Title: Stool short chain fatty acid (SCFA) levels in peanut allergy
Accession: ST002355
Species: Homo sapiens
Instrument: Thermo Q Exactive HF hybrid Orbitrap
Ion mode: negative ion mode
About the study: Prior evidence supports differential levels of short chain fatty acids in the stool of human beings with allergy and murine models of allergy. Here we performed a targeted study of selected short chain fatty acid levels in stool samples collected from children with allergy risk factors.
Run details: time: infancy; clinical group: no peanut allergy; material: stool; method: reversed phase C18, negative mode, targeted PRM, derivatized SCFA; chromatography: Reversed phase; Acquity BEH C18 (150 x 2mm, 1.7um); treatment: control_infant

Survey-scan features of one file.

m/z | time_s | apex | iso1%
161.8934 | 353 | 5.4e3 | -
244.8883 | 353 | 5.3e3 | -
159.8861 | 353 | 5.6e3 | -
339.8852 | 354 | 1.0e4 | -
296.0893 | 354 | 7.4e3 | -
199.9210 | 354 | 5.8e3 | -
324.9087 | 354 | 5.5e3 | -
155.0707 | 354 | 5.0e3 | -
283.9298 | 354 | 5.0e3 | -
385.1699 | 354 | 1.2e4 | -
222.9062 | 354 | 6.1e3 | -
216.9372 | 354 | 5.7e3 | -
231.9556 | 354 | 5.2e3 | -
317.0341 | 354 | 7.1e3 | -
187.8732 | 354 | 6.4e3 | -
177.9518 | 354 | 6.0e3 | -
261.8928 | 354 | 5.8e3 | -
481.8775 | 354 | 5.6e3 | -
164.8949 | 354 | 5.4e3 | -
483.8550 | 354 | 5.3e3 | -
171.0195 | 355 | 8.2e3 | -
464.8793 | 355 | 5.5e3 | -
363.8894 | 355 | 5.1e3 | -
344.9798 | 355 | 4.9e3 | -
242.8766 | 355 | 7.0e3 | -
158.8924 | 355 | 6.1e3 | -
475.8607 | 355 | 5.8e3 | -
276.9801 | 355 | 5.0e3 | -
441.8935 | 355 | 5.0e3 | -
174.9143 | 355 | 2.5e4 | -
235.8619 | 355 | 1.4e4 | -
407.8729 | 355 | 9.2e3 | -
162.8384 | 355 | 8.7e3 | -
294.0738 | 355 | 6.8e3 | -
384.8632 | 355 | 6.3e3 | -
155.0342 | 355 | 5.6e3 | -
468.8978 | 355 | 5.1e3 | -
377.8445 | 355 | 5.1e3 | -
380.1182 | 356 | 2.1e4 | -
254.9419 | 356 | 7.0e3 | -
248.8910 | 356 | 5.4e3 | -
276.9227 | 356 | 5.3e3 | -
207.0510 | 356 | 5.0e3 | -
316.8972 | 356 | 6.6e3 | -
220.9129 | 356 | 5.6e3 | -
323.9098 | 356 | 5.6e3 | -
166.9261 | 356 | 2.7e4 | -
199.8991 | 356 | 1.3e4 | -
196.8847 | 356 | 6.6e3 | -
193.9319 | 356 | 5.3e3 | -
325.9070 | 356 | 5.1e3 | -
340.0792 | 356 | 8.0e3 | -
256.9375 | 356 | 6.0e3 | -
431.0593 | 356 | 6.0e3 | -
333.8954 | 357 | 7.9e3 | -
337.0798 | 357 | 6.2e3 | -
438.9885 | 357 | 5.1e3 | -
369.9062 | 357 | 1.6e4 | -
252.9038 | 357 | 1.2e4 | -
291.0741 | 357 | 8.2e3 | -
425.1227 | 357 | 7.2e3 | -
477.0650 | 357 | 2.1e4 | 26
471.0479 | 357 | 1.3e4 | -
417.9258 | 357 | 9.1e3 | -
209.9189 | 357 | 6.5e3 | -
292.8708 | 357 | 5.4e3 | -
222.9157 | 357 | 5.4e3 | -
174.9969 | 358 | 2.4e4 | -
181.0162 | 358 | 1.1e4 | -
342.0870 | 358 | 1.1e4 | -
363.8702 | 358 | 9.3e3 | -
419.1153 | 358 | 7.9e3 | -
259.9196 | 358 | 6.5e3 | -
226.9008 | 358 | 6.3e3 | -
445.0542 | 358 | 6.1e3 | -
384.8757 | 358 | 5.8e3 | -
155.0706 | 358 | 5.2e3 | -
289.8907 | 358 | 4.8e3 | -
200.9975 | 358 | 2.3e4 | -
399.0487 | 358 | 7.1e3 | -
173.1179 | 358 | 6.3e3 | -
380.9236 | 358 | 5.7e3 | -
492.8066 | 358 | 5.6e3 | -
189.0530 | 358 | 5.5e3 | -
237.9563 | 358 | 5.5e3 | -
204.9367 | 358 | 5.0e3 | -
235.9893 | 358 | 1.1e4 | -
339.0740 | 358 | 4.8e3 | -
182.9214 | 359 | 2.5e4 | -
205.8395 | 359 | 1.5e4 | -
376.9046 | 359 | 7.4e3 | -
166.0136 | 359 | 5.2e3 | -
434.8731 | 359 | 5.0e3 | -
368.0743 | 359 | 8.3e3 | -
248.0316 | 359 | 5.9e3 | -
416.8476 | 359 | 7.0e3 | -
482.1038 | 359 | 1.3e4 | -
416.2426 | 359 | 8.3e3 | -
248.0679 | 359 | 6.2e3 | -
356.1219 | 360 | 2.6e4 | -
329.1029 | 360 | 1.3e4 | -
352.8729 | 360 | 8.5e3 | -
198.9224 | 360 | 6.2e3 | -
363.8893 | 360 | 5.8e3 | -
350.1074 | 360 | 1.6e4 | -
180.8125 | 360 | 8.6e3 | -
165.0187 | 360 | 7.7e3 | -
348.8598 | 360 | 5.0e3 | -
290.8740 | 360 | 4.9e3 | -
284.9324 | 360 | 4.9e3 | -
309.8801 | 360 | 1.0e4 | -
172.8675 | 360 | 6.1e3 | -
415.8676 | 360 | 5.5e3 | -
468.8978 | 360 | 4.9e3 | -
300.9197 | 361 | 6.8e3 | -
178.9936 | 361 | 6.4e3 | -
194.9665 | 361 | 6.2e3 | -
214.9486 | 361 | 5.7e3 | -
282.8802 | 361 | 5.4e3 | -
441.8935 | 361 | 4.9e3 | -
174.9154 | 361 | 1.9e4 | -
168.9233 | 361 | 1.3e4 | -
197.9228 | 361 | 1.0e4 | -
284.0894 | 361 | 5.9e3 | -
342.8254 | 361 | 5.5e3 | -
156.9151 | 361 | 5.3e3 | -
224.9134 | 361 | 9.9e3 | -
400.9100 | 361 | 7.9e3 | -
323.9009 | 361 | 6.0e3 | -
240.9250 | 361 | 5.6e3 | -
217.8655 | 361 | 2.1e4 | -
229.8744 | 361 | 1.1e4 | -
411.8556 | 361 | 6.5e3 | -
186.9336 | 361 | 5.9e3 | -
377.8445 | 361 | 5.5e3 | -
288.9014 | 361 | 5.4e3 | -
464.8794 | 361 | 5.3e3 | -
228.9942 | 361 | 4.9e3 | -
199.8993 | 362 | 1.3e4 | -
259.9197 | 362 | 6.1e3 | -
261.8514 | 362 | 6.0e3 | -
323.9388 | 362 | 5.9e3 | -
181.0160 | 362 | 1.1e4 | -
199.9394 | 362 | 7.8e3 | -
243.0111 | 362 | 7.0e3 | -
179.0345 | 362 | 6.6e3 | -
354.8963 | 362 | 5.4e3 | -
290.9495 | 362 | 5.1e3 | -
365.8899 | 362 | 1.0e4 | -
376.0407 | 362 | 9.0e3 | -
246.0523 | 362 | 7.1e3 | -
384.8757 | 362 | 7.0e3 | -
204.9367 | 362 | 5.8e3 | -
187.8884 | 362 | 5.0e3 | -
233.9183 | 362 | 4.9e3 | -
278.9715 | 362 | 8.0e3 | -
458.8627 | 362 | 6.7e3 | -
207.9845 | 362 | 6.5e3 | -
369.9225 | 362 | 6.4e3 | -
289.8907 | 362 | 5.7e3 | -
267.8872 | 363 | 6.7e3 | -
344.9797 | 363 | 5.9e3 | -
235.9908 | 363 | 1.3e4 | -
309.0564 | 363 | 6.1e3 | -
174.9968 | 363 | 2.3e4 | -
241.8923 | 363 | 1.7e4 | -
199.8993 | 363 | 1.1e4 | -
164.8949 | 363 | 4.9e3 | -
189.0165 | 364 | 4.8e3 | -
240.9943 | 365 | 6.8e3 | -
216.9371 | 365 | 6.0e3 | -
325.9017 | 365 | 1.9e4 | -
153.9961 | 365 | 1.4e4 | -
237.8977 | 365 | 6.8e3 | -
259.9196 | 365 | 6.4e3 | -
324.9087 | 365 | 5.3e3 | -
264.9098 | 365 | 4.9e3 | -
254.9419 | 365 | 7.9e3 | -
189.0529 | 365 | 5.9e3 | -
401.8832 | 365 | 5.4e3 | -
282.8802 | 365 | 5.5e3 | -
317.8927 | 365 | 5.4e3 | -
295.9058 | 365 | 5.2e3 | -
174.9141 | 366 | 2.3e4 | -
235.9493 | 366 | 2.2e4 | -
334.0664 | 366 | 2.1e4 | -
489.8720 | 366 | 6.7e3 | -
166.0138 | 366 | 6.6e3 | -
240.9250 | 366 | 5.2e3 | -
250.8878 | 366 | 7.9e3 | -
207.0510 | 366 | 5.4e3 | -
434.8738 | 366 | 5.0e3 | -
199.8991 | 366 | 1.2e4 | -
168.0021 | 366 | 1.0e4 | -
159.1020 | 366 | 8.1e3 | -
231.9556 | 366 | 5.1e3 | -
332.9327 | 366 | 5.0e3 | -
441.8935 | 366 | 5.0e3 | -
210.9294 | 366 | 4.9e3 | -
167.0708 | 367 | 4.9e3 | -
